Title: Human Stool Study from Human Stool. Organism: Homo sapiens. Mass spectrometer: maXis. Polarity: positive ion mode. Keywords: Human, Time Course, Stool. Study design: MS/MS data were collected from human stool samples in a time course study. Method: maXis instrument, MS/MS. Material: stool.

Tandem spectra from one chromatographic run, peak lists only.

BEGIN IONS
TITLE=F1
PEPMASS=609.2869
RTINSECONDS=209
609.2848 10
520.2402 13
493.2494 11
492.2436 37
475.2214 6
474.2345 8
418.1967 8
408.1575 7
407.1558 24
373.1700 17
350.1332 9
346.1786 6
345.1741 17
332.1227 15
327.1657 15
309.1508 7
303.1676 12
286.1380 16
275.1746 16
261.0920 6
260.1482 6
260.0874 49
258.1432 15
240.1323 7
235.1071 17
217.0962 12
207.1114 28
203.1382 11
203.0655 12
188.1420 10
173.0556 7
171.1139 15
162.0893 9
143.1171 20
121.0841 12
120.0816 100
END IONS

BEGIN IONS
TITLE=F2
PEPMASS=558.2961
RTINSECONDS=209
558.2922 29
549.2993 9
523.2835 15
499.7701 8
481.2194 8
480.2188 22
452.2284 10
440.2275 7
416.2253 8
366.1762 10
348.1628 12
343.1607 24
315.1630 11
298.1404 7
288.1317 7
252.1497 7
251.1496 65
250.1682 8
242.1844 9
237.1240 29
230.0760 24
229.1179 24
224.1572 11
223.1556 85
221.1277 17
206.1281 9
201.1192 8
200.1370 8
186.1274 7
185.1288 8
178.1336 21
166.0587 8
130.1092 10
129.1030 46
120.0816 59
110.0719 100
END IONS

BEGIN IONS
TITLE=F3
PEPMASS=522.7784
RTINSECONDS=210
499.2562 27
412.2189 22
404.1812 19
371.1584 24
366.1697 21
361.1694 31
346.1680 21
343.1622 21
303.1560 20
285.1315 19
284.1223 28
279.1299 27
275.1244 63
267.1305 19
258.0981 19
251.1462 32
249.1279 23
244.1277 36
230.0726 19
229.1165 32
223.1567 69
213.1603 34
200.1057 22
195.1119 19
185.1636 59
178.1306 26
173.1320 20
171.1118 21
169.1349 21
167.0827 19
166.0817 29
157.0970 21
155.0548 21
129.1021 60
120.0816 32
110.0720 100
END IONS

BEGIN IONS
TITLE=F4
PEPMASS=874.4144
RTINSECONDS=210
874.4133 16
838.3898 3
757.3356 5
589.2811 3
553.2572 5
503.2514 4
502.2520 11
474.2167 6
457.2101 3
456.2077 13
438.1942 4
411.1871 3
403.2065 5
402.2033 25
401.2026 100
385.1720 4
383.1896 9
373.1701 4
361.1357 3
355.1588 8
343.1244 6
342.1640 3
337.1886 3
326.0958 5
304.1510 3
302.1313 3
286.1389 10
284.1227 18
274.1048 3
214.0896 3
213.0866 24
211.0712 3
189.1238 3
187.0699 3
185.0928 3
171.0759 6
END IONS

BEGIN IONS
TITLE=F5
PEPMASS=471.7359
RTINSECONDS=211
429.2252 11
405.2200 17
362.1746 12
326.1737 22
270.1473 20
268.1615 20
259.1061 22
249.1214 32
237.1327 16
231.1133 25
228.1151 23
227.1139 95
221.1260 14
220.1073 13
219.1234 12
209.1033 15
201.0869 40
199.1093 36
186.0926 12
185.1309 16
181.0909 17
176.1042 24
174.0928 12
173.0922 56
169.0955 50
166.0601 19
156.0763 20
155.1202 11
155.0801 18
141.1012 24
129.1023 22
121.0871 13
120.0806 100
111.0721 26
110.0716 66
102.0562 26
END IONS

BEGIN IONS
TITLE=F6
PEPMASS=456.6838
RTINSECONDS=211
450.1880 9
416.2119 9
371.1661 12
363.1240 14
359.1738 14
347.1659 12
346.1617 18
329.1555 10
328.1524 20
324.1443 11
303.1152 11
285.1345 38
275.1226 14
267.1039 9
265.1079 13
257.1378 14
249.1174 10
231.1135 11
219.1007 10
215.1401 36
211.1046 13
210.1036 20
209.1024 36
202.1119 12
193.0783 10
192.0775 26
182.1103 11
181.1348 10
181.1068 36
167.1215 24
166.0596 23
138.0643 12
136.0848 9
129.1025 26
120.0813 53
110.0722 100
END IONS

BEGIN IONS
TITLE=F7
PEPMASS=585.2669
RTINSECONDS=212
570.1949 11
539.2277 13
538.2263 42
520.2148 8
477.2073 8
476.7016 7
476.2025 9
440.6851 10
423.2003 9
352.1612 12
330.1295 15
309.1714 9
308.1697 33
283.1407 26
247.1182 11
239.1188 7
238.1206 16
237.1327 17
235.1163 7
219.1337 18
212.1025 62
210.1056 13
209.1373 12
209.1035 100
207.1219 7
201.1218 9
192.0764 25
185.1319 13
184.1080 13
181.1090 16
167.0805 8
166.0602 10
165.1151 8
157.1346 16
136.0874 7
110.0716 30
END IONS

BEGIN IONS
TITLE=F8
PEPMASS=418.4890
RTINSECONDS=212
398.2829 6
381.2570 5
379.2479 5
371.2013 7
366.1774 8
361.2314 6
348.1618 6
337.1949 7
328.1521 7
294.1505 5
266.1619 15
253.1636 13
251.1495 8
234.1233 7
223.1545 8
215.1380 13
210.1073 6
209.1030 34
203.0666 7
201.1248 7
192.0764 9
185.1294 8
185.0962 5
182.1108 5
181.1081 26
178.1334 6
175.0697 10
166.0612 15
157.1343 34
157.0602 10
138.0659 5
136.0867 7
129.1025 15
111.0758 8
110.0721 100
93.0464 5
END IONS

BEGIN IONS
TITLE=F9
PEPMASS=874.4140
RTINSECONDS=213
874.4144 20
757.3387 8
739.3407 5
589.2870 7
553.2622 8
502.2506 11
474.2169 5
457.2152 6
456.2091 13
438.1931 4
436.1762 4
428.2102 4
403.2115 4
402.2056 21
401.2014 100
393.1844 4
385.1700 6
383.1879 9
373.1729 4
355.1553 5
343.1244 4
342.1648 5
337.1532 4
314.1296 5
302.1363 4
299.0947 5
287.1327 4
286.1390 9
285.1304 5
284.1236 18
274.1037 5
229.0766 4
213.0862 33
189.1228 8
185.0927 10
171.0767 8
END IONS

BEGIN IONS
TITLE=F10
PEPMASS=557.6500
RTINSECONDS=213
536.3054 11
499.7799 13
493.3150 12
484.2847 11
480.2418 18
479.2673 20
457.2738 11
457.2041 34
453.2057 24
425.2111 11
413.1711 11
366.1755 18
348.1760 13
348.1336 13
322.1871 12
298.1387 11
266.1583 14
251.1504 40
230.0757 16
223.1549 22
221.1348 15
215.1395 29
209.1024 64
203.0639 20
197.1646 11
186.1277 21
185.1276 28
185.0918 13
181.1078 16
178.1329 13
173.1256 13
166.0642 14
157.1335 85
129.1023 23
120.0815 29
110.0721 100
END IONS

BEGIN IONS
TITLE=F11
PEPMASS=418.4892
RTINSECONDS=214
407.2065 6
371.2067 6
366.1725 6
361.2379 8
337.1974 6
328.1510 19
322.1905 8
316.1540 6
305.1637 7
266.1588 16
253.1629 14
251.1478 13
237.0930 8
224.1720 6
223.1536 12
215.1371 20
210.1064 9
209.1042 44
201.1241 6
197.1294 6
192.0770 7
181.1077 29
176.1105 6
166.0612 28
164.0837 8
157.1341 26
157.0622 14
156.0788 6
155.0938 11
136.0870 16
129.1021 26
120.0801 9
115.0497 8
112.0873 12
111.0750 10
110.0721 100
END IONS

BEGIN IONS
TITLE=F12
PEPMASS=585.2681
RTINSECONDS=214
542.2031 13
539.2292 11
538.2295 36
527.2099 11
440.6831 16
423.1910 17
412.1820 11
383.6545 17
358.9820 11
352.1548 13
330.1163 12
322.1925 12
308.1724 16
286.0433 11
284.1570 14
283.1344 12
238.1211 18
229.1508 15
219.1304 13
215.1351 11
212.1033 35
209.1023 100
207.1225 15
201.1269 14
195.1123 11
192.0768 11
187.1146 13
185.1278 16
183.1460 12
181.1085 23
166.0614 20
157.1339 16
156.0106 12
148.0885 15
129.1005 10
110.0722 23
END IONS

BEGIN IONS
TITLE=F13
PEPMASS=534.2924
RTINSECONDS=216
516.2746 3
417.2129 4
387.2180 5
385.1642 3
343.1967 4
328.1701 4
288.1814 3
287.1805 15
286.1754 100
270.1432 6
253.1389 4
251.1243 6
249.1236 5
231.1140 6
227.1082 5
222.1331 5
221.1512 3
221.1266 23
213.1533 3
209.0914 7
201.0861 5
199.1066 5
189.1247 23
181.0984 5
176.1066 24
171.1115 7
170.1008 8
169.0964 87
159.0910 7
156.0105 4
141.1019 56
129.1014 7
120.0814 28
118.0851 4
110.0690 6
103.0556 4
END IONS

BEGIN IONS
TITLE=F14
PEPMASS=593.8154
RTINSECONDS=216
534.2239 2
523.2809 2
516.1910 2
343.1518 3
327.0135 2
325.0111 7
322.1783 3
310.9950 4
310.0993 2
310.0023 4
308.9986 57
308.1302 2
308.0042 13
307.0019 100
287.0077 3
237.1248 3
230.0777 2
227.1789 2
223.1515 2
213.9395 2
210.1067 2
209.1053 5
195.0846 2
181.1041 6
166.0596 6
156.0098 2
136.0846 4
129.1049 4
120.0823 2
110.0703 10
END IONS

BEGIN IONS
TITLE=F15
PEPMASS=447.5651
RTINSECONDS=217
379.2076 18
358.9864 19
349.2073 15
348.1641 11
343.1620 16
340.9775 11
331.1992 14
322.1844 19
251.1491 22
240.1293 21
230.1517 11
229.1179 22
223.1573 22
219.1320 11
209.1035 37
207.1124 21
203.0668 16
201.1230 18
199.1799 18
192.0777 16
187.1085 24
181.1060 29
175.0716 35
173.1299 14
171.1129 24
159.0762 20
157.0605 41
156.0139 17
145.0594 11
143.1164 22
131.0827 22
130.1032 20
129.1026 92
120.0809 30
115.0513 11
110.0713 100
END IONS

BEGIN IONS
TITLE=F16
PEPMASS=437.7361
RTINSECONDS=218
416.2125 19
378.1659 17
347.1686 20
346.1652 16
322.1779 22
315.1581 23
312.1920 31
304.1747 20
297.1529 38
286.1423 16
275.1260 17
266.1481 16
259.1221 16
258.1001 14
257.1398 21
254.1442 16
252.1288 21
250.1218 15
249.1233 28
240.1342 33
215.1375 100
209.1022 30
205.0942 33
186.1216 52
185.1272 25
169.1317 19
167.1175 18
161.0929 15
157.1351 16
155.0847 17
141.1017 23
129.1030 47
126.0553 20
120.0807 73
110.0726 67
101.0720 25
END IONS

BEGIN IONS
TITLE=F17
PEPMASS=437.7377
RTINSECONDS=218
418.2239 18
416.2164 20
322.1867 22
315.1612 28
312.1915 17
304.1733 25
285.1361 18
269.1591 25
257.1384 25
249.1232 20
247.1298 18
231.1109 19
215.1392 66
209.1082 28
205.0960 19
195.1115 46
193.0729 23
192.0727 22
186.1239 56
185.1665 19
185.1257 20
181.1368 18
181.0966 18
178.1334 18
169.1316 27
169.0984 17
167.1184 23
161.0945 22
156.0781 17
156.0107 21
141.1012 22
129.1027 78
122.0710 26
120.0817 82
115.0878 31
110.0716 100
END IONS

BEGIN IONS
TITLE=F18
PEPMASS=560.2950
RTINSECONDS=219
459.2495 22
431.2532 21
413.2267 23
342.1459 22
337.2101 19
323.1899 21
322.1906 44
307.1308 19
304.1797 26
299.2258 19
298.1434 25
294.1786 36
285.1377 33
285.0298 27
257.1392 21
254.1522 21
240.1340 30
231.1123 19
229.1339 20
215.1366 20
209.1046 25
204.0702 24
201.1153 21
201.0867 27
200.1048 37
187.0729 19
185.1260 21
181.1116 20
172.1125 25
169.1347 24
166.0919 19
157.1339 35
156.0144 23
129.1027 31
120.0817 19
110.0725 100
END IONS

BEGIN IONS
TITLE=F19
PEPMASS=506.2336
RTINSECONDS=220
499.1602 6
469.1936 5
468.1917 23
467.1898 100
449.1787 5
397.2115 9
353.1648 4
352.1608 19
351.2031 10
335.1558 4
334.1516 16
330.1302 10
283.1395 8
275.1499 5
266.1132 4
239.1219 7
238.1196 36
237.1344 64
236.1511 4
213.1053 6
212.1024 39
210.1425 10
209.1398 98
203.1388 17
192.1131 6
186.0879 5
184.1068 8
176.0837 4
167.0814 12
164.1180 25
157.1342 5
148.0871 4
138.0664 9
132.1026 18
110.0721 65
104.0546 5
END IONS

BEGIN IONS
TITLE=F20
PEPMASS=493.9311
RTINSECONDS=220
431.2507 16
408.2094 10
404.1827 12
359.1835 10
346.1632 12
343.1656 10
342.1517 10
328.1501 12
324.1470 15
323.1931 14
322.1867 35
312.1911 33
304.1784 16
285.1338 27
275.1258 39
258.1006 18
257.1384 20
249.1221 22
247.1286 11
231.1155 10
216.1416 13
215.1391 79
209.1026 39
205.0948 11
192.0769 11
186.1265 19
185.1284 12
181.1097 18
178.1341 10
169.1330 12
167.1182 17
157.1332 14
129.1012 22
121.0857 12
120.0819 61
110.0719 100
END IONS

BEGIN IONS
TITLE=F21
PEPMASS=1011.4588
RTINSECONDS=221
1011.4575 100
994.4232 4
993.4496 3
881.3751 3
880.3699 8
852.3859 3
810.3150 3
809.3147 4
695.2910 4
644.2355 3
600.2303 3
599.2303 10
598.3205 3
598.2292 34
580.2080 3
572.2298 3
571.2374 4
570.2345 10
522.2356 10
499.1533 4
469.1919 3
468.1900 4
467.1897 26
414.2352 25
397.2050 4
352.1608 8
334.1511 7
330.1281 3
283.1399 3
237.1348 13
229.1256 3
212.0985 6
209.1392 17
164.1201 3
138.0681 3
110.0717 14
END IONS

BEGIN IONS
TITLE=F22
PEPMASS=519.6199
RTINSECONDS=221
498.7781 27
496.2819 25
457.2781 23
454.2097 24
454.1728 22
322.9647 31
284.1250 62
262.1149 46
256.1332 21
245.0915 60
237.1331 21
236.1035 21
235.0998 22
228.1775 38
227.1723 31
226.1215 26
219.1356 22
212.1341 25
209.1388 59
209.0969 28
201.1206 24
199.1768 40
191.1028 22
185.1632 100
185.0909 22
167.0816 22
164.1194 25
159.0919 49
157.0982 34
156.1191 21
144.0815 22
141.1021 37
132.0810 34
130.0649 22
129.1037 69
110.0723 73
END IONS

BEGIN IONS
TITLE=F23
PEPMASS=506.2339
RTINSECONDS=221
499.1616 6
468.1923 20
467.1882 96
449.1767 7
397.2067 9
352.1619 18
351.2032 11
335.1508 5
334.1521 24
330.1299 8
283.1355 8
275.1495 5
239.1210 8
238.1200 39
237.1348 61
236.1526 6
213.1048 6
212.1021 29
210.1444 11
209.1401 98
203.1377 12
195.0754 4
192.1119 4
186.0869 5
184.1081 7
176.0830 8
167.0814 11
164.1190 26
158.0941 5
157.1347 5
148.0865 5
138.0671 6
132.1019 15
111.0753 6
110.0728 100
104.0541 10
END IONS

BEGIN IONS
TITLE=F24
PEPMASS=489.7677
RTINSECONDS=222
393.2128 10
356.2285 14
343.1607 38
315.1681 17
298.1382 12
269.1582 19
259.1776 10
252.1700 17
242.1866 19
237.1233 17
231.0784 10
230.1220 14
230.0770 56
229.1195 43
228.1370 14
221.1266 23
215.1371 15
213.1343 10
213.0521 10
209.1060 10
201.1225 51
200.1394 23
195.0416 12
186.1237 25
185.0545 11
183.1111 29
168.1141 14
157.1337 11
155.1176 14
143.0432 11
141.1026 10
129.1028 89
121.0832 15
120.0818 100
110.0724 14
103.0530 11
END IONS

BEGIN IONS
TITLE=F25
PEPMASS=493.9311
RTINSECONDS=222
476.7500 14
461.2295 11
459.2539 13
431.2547 18
404.1806 24
370.1555 12
360.1880 16
360.1519 11
346.1620 15
343.1699 12
328.1486 14
323.1897 18
322.1851 45
313.1953 11
312.1912 21
285.1333 27
275.1268 32
258.0998 20
257.1394 26
249.1240 14
247.1290 24
222.1239 14
216.1404 27
215.1389 100
209.1040 37
205.0971 18
192.0759 22
185.1306 16
181.1331 12
181.1068 20
167.1176 39
166.0603 12
157.1341 21
129.1028 32
120.0813 72
110.0718 90
END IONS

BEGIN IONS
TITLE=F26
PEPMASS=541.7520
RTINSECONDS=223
539.2285 12
538.2272 47
520.2152 4
495.1838 4
467.1893 12
423.1989 12
414.2342 4
397.2065 11
352.1613 5
351.2036 10
330.1290 9
309.1737 6
308.1721 24
284.1259 4
283.1382 9
247.1192 5
238.1191 29
237.1332 7
219.1240 4
213.1063 4
212.1030 35
210.1066 12
209.1391 10
209.1037 100
203.1396 14
192.0768 27
186.0878 5
184.1070 7
181.1086 23
167.0822 6
166.0613 17
157.1346 5
136.0876 7
132.1022 16
110.0727 23
104.0545 5
END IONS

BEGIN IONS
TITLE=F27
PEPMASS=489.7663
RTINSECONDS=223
418.2485 22
406.2178 23
357.7241 22
343.1599 42
315.1743 26
288.1699 24
287.1783 27
280.1235 36
237.1238 30
231.1471 31
231.0752 29
230.0746 57
229.1186 70
226.1176 24
221.1273 23
215.1370 23
211.1087 24
209.1028 47
202.0795 24
201.1220 46
200.1371 30
196.1090 31
186.1262 26
185.1302 22
185.0591 35
183.1126 23
167.1175 30
166.0900 22
155.1149 29
153.0963 22
138.0723 29
136.0706 23
129.1014 73
129.0638 22
120.0813 100
110.0732 62
END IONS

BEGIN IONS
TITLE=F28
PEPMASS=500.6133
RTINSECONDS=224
498.7754 18
471.2561 9
463.7635 9
412.2164 10
350.1812 11
327.1674 9
315.1668 14
309.1539 11
284.1231 21
276.1350 14
244.1300 15
228.1349 10
227.1124 10
226.1183 16
216.0978 16
213.1587 25
212.1382 11
209.0918 9
205.0979 42
189.0746 13
188.0695 61
186.1242 14
186.0915 9
185.1652 78
185.0939 20
169.0961 11
167.0838 12
159.0924 38
157.0961 47
155.1185 16
146.0599 18
141.1013 19
130.1063 11
130.0669 9
129.1030 100
110.0727 9
END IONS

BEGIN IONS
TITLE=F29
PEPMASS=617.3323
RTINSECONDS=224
599.3109 21
582.3344 23
559.3036 25
558.3173 21
540.0049 26
509.2780 23
487.9302 22
455.9125 24
449.9030 32
422.2509 36
404.2093 25
395.2332 21
328.1549 25
295.1939 26
294.1828 35
285.1391 28
285.0170 25
272.1188 29
271.1391 46
257.1420 23
247.1318 26
213.1590 48
209.1021 41
200.1038 23
197.1254 27
195.1139 29
186.1231 22
185.1634 46
181.1107 40
169.1316 40
161.0923 53
155.0796 26
154.0952 27
129.1009 30
121.0878 23
110.0717 100
END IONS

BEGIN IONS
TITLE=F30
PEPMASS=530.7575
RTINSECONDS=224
455.7286 18
416.4131 16
398.7049 14
349.6999 15
334.1056 14
327.1673 14
286.1748 16
285.0179 18
283.1213 14
264.1103 18
229.1533 18
229.1168 15
228.1316 24
225.0984 25
217.0900 17
215.1361 32
214.1503 19
212.1197 18
207.1164 32
203.1026 19
199.1759 22
199.1088 18
197.1000 18
195.0877 19
191.1144 18
185.1651 15
185.0961 17
183.1205 19
166.0911 17
156.0785 17
136.0773 15
129.1028 26
121.0805 33
120.0814 100
110.0735 50
103.0568 21
END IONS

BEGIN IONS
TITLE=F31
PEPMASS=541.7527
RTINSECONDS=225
539.2269 14
538.2258 44
520.2155 5
467.1887 13
423.1987 9
414.2330 4
397.2075 7
352.1611 5
351.2045 9
330.1287 10
309.1742 6
308.1718 25
283.1395 9
266.1128 4
247.1181 6
239.1211 4
238.1184 25
237.1337 6
219.1245 6
213.1057 3
212.1032 31
210.1052 13
209.1386 9
209.1038 100
203.1390 12
192.0767 30
186.0865 4
184.1087 8
181.1087 26
167.0821 7
166.0618 16
157.1327 4
136.0873 8
132.1029 16
110.0724 33
104.0538 6
END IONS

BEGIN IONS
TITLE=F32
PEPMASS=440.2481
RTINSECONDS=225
425.2127 7
407.2028 4
398.2863 4
375.2242 4
371.1984 4
366.1772 4
348.1733 4
337.1961 5
328.1529 7
316.1503 4
266.1613 14
253.1663 10
251.1508 8
248.1519 4
234.1243 6
223.1548 6
215.1391 16
211.1568 7
209.1034 42
203.0657 6
201.1222 7
192.0769 5
183.1116 4
181.1083 21
178.1333 4
173.1285 5
166.0600 10
159.0783 12
157.1329 15
157.0606 6
136.0877 6
131.0823 47
129.1031 11
112.0864 4
111.0760 10
110.0721 100
END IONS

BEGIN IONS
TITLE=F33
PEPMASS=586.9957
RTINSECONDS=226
566.2778 12
524.2478 21
484.2865 13
479.7743 17
479.2753 13
453.2078 19
425.2152 22
322.1877 20
316.1472 25
307.0032 16
298.1402 12
285.0184 11
272.1596 17
266.1617 18
253.1685 14
251.1491 17
234.1265 12
223.1573 27
215.1381 58
211.1042 19
210.1053 16
209.1033 49
203.0656 13
201.1270 16
185.1677 12
183.1147 11
181.1062 28
178.1378 14
173.1266 13
166.0636 14
159.0770 62
157.1342 22
131.0817 97
129.1030 22
111.0738 15
110.0725 100
END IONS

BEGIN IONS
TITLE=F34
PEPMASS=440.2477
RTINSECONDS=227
425.2128 8
381.2593 6
366.1787 6
361.2393 5
337.1967 7
328.1485 7
298.1391 8
266.1617 11
253.1674 12
251.1530 14
248.1481 8
234.1251 8
223.1556 6
215.1383 17
210.1079 8
209.1036 32
201.1216 7
196.1422 5
192.0777 10
182.1123 5
181.1093 20
178.1342 7
175.0721 7
173.1263 6
166.0612 16
159.0765 10
157.1340 20
157.0602 8
155.0896 5
138.0667 9
136.0869 11
131.0816 49
129.1026 13
120.0817 7
111.0755 7
110.0724 100
END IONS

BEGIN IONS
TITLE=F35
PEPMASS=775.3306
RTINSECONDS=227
775.3327 7
758.3149 5
645.2350 6
644.2346 17
589.3049 6
573.1980 6
545.2833 6
513.1902 5
467.1900 6
459.1578 5
455.2475 6
416.2425 6
415.2386 17
414.2353 100
414.1847 7
398.2153 11
397.2090 31
396.2226 5
362.1002 6
351.2047 9
343.1350 7
317.1801 9
301.1516 8
300.1553 6
284.1390 9
283.1396 39
238.1199 7
231.0605 11
229.1276 7
213.1079 12
212.1030 68
203.1384 6
203.0673 5
186.0867 10
184.1077 9
104.0555 16
END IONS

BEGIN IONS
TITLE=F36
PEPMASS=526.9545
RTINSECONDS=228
525.2895 45
393.2586 9
359.1827 11
346.1632 12
328.1520 12
322.1866 17
313.1935 9
312.1927 44
304.1784 7
285.1343 27
277.1188 10
275.1251 14
257.1389 21
253.1171 14
249.1220 28
247.1311 7
231.1132 8
216.1425 13
215.1390 100
213.1597 20
210.1055 7
209.1037 32
195.1129 8
192.0767 10
186.1663 6
186.1254 11
186.0915 8
185.1649 44
181.1074 17
167.1172 10
166.0868 21
166.0609 10
129.1027 8
120.0814 65
111.0756 7
110.0723 65
END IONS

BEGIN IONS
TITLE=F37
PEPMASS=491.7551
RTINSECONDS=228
445.2104 6
419.2409 4
417.2111 3
299.1431 4
298.1403 26
288.1551 3
270.1445 4
259.1080 2
252.1529 5
251.1504 41
249.1240 3
231.1132 4
224.1582 7
223.1557 58
206.1289 6
201.0877 3
188.1113 9
187.1083 100
186.0914 3
179.1381 3
178.1342 19
171.1129 3
170.0993 2
169.0976 23
166.0954 2
141.1026 14
138.0668 5
121.0853 2
120.0817 19
111.0757 2
110.0722 29
END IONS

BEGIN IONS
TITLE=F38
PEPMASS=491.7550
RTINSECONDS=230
445.2097 4
419.2411 4
417.2134 5
411.2229 2
299.1410 4
298.1402 29
288.1540 2
282.1839 2
270.1463 5
259.1066 4
252.1514 8
251.1501 44
249.1234 4
231.1129 5
224.1588 9
223.1554 58
211.1427 3
206.1300 5
201.0868 4
188.1117 9
187.1080 100
186.0914 2
181.0980 3
179.1366 3
178.1337 25
171.1135 3
169.0979 23
166.0957 2
162.1023 3
153.1030 3
141.1026 14
138.0670 6
121.0848 3
120.0814 21
111.0748 3
110.0724 34
END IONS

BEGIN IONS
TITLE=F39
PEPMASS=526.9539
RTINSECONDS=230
525.2875 24
450.1859 8
431.2487 10
404.1886 9
346.1609 9
328.1526 9
324.1447 10
323.1897 9
322.1874 20
312.1914 46
297.1545 11
285.1352 19
277.1144 11
275.1263 12
259.1073 9
257.1425 13
253.1167 23
249.1238 24
247.1268 12
216.1411 9
215.1376 87
213.1617 14
209.1017 18
205.0965 9
204.1033 8
187.1071 23
186.1689 8
186.1233 8
185.1650 65
181.1080 15
167.1165 15
166.0854 21
157.0958 9
129.1037 21
120.0809 100
110.0733 53
END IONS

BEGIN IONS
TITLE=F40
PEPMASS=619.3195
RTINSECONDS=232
604.2728 10
558.0903 11
558.0129 27
541.0034 21
540.1098 9
540.0049 100
478.9852 12
477.9881 45
475.9930 25
455.9911 13
415.9688 13
413.9843 15
393.9677 29
352.9462 14
352.0244 9
351.9607 21
335.2553 11
331.9518 20
307.9496 11
300.0134 10
290.9208 11
290.0114 12
274.9380 12
272.9278 9
267.9458 12
266.9319 9
248.9191 9
227.0979 9
223.1642 10
201.1209 12
186.9617 22
185.1654 13
171.1124 11
171.0780 11
169.0964 10
121.8690 9
END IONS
